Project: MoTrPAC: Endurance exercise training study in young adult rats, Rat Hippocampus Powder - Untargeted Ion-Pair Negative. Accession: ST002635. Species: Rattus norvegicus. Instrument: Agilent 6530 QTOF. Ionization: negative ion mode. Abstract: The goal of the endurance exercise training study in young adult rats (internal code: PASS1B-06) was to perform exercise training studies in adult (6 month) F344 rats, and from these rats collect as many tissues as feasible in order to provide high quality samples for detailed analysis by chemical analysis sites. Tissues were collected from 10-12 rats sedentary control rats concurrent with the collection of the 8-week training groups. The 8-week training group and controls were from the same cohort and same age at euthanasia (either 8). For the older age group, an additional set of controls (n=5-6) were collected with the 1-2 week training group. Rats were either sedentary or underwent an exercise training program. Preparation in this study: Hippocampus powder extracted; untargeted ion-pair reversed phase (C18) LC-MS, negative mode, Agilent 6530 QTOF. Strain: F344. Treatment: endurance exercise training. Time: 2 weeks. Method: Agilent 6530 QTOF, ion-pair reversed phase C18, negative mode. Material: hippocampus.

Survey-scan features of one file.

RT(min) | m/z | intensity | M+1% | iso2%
0.22 | 596.958 | 1.4e3 | - | -
0.30 | 59.015 | 3.8e3 | - | -
0.34 | 310.203 | 2.0e3 | - | -
0.34 | 716.922 | 1.4e3 | - | -
0.40 | 576.936 | 1.4e3 | - | -
0.50 | 616.918 | 1.6e3 | - | -
0.50 | 612.911 | 1.3e3 | - | -
0.59 | 434.946 | 1.2e3 | - | -
0.62 | 614.921 | 1.4e3 | - | -
0.69 | 698.940 | 1.3e3 | - | -
0.70 | 522.971 | 1.3e3 | - | -
0.75 | 610.907 | 1.3e3 | - | -
0.75 | 722.945 | 1.2e3 | - | -
0.79 | 622.974 | 1.7e3 | - | -
0.80 | 634.916 | 1.2e3 | - | -
0.82 | 618.918 | 1.4e3 | - | -
0.84 | 574.953 | 1.3e3 | - | -
0.89 | 116.929 | 2.2e3 | - | -
1.00 | 520.971 | 3.0e3 | - | -
1.00 | 734.955 | 2.1e3 | - | -
1.02 | 602.979 | 3.7e3 | - | -
1.02 | 1120.945 | 2.8e3 | - | -
1.02 | 1037.933 | 2.2e3 | 98 | -
1.04 | 880.946 | 3.6e3 | - | -
1.04 | 864.977 | 2.2e3 | - | -
1.04 | 1035.941 | 2.1e3 | - | -
1.04 | 754.927 | 1.6e3 | - | -
1.05 | 1193.928 | 1.9e3 | - | -
1.07 | 1151.917 | 1.8e3 | - | -
1.09 | 774.960 | 5.2e3 | - | -
1.09 | 954.952 | 5.1e3 | - | -
1.09 | 676.978 | 5.0e3 | - | -
1.09 | 480.015 | 4.9e3 | - | -
1.09 | 1132.938 | 4.6e3 | - | -
1.09 | 872.943 | 4.1e3 | - | -
1.09 | 592.970 | 4.1e3 | - | -
1.09 | 938.976 | 3.9e3 | - | -
1.09 | 970.925 | 3.4e3 | - | -
1.09 | 725.033 | 3.1e3 | - | -
1.09 | 365.055 | 3.0e3 | - | -
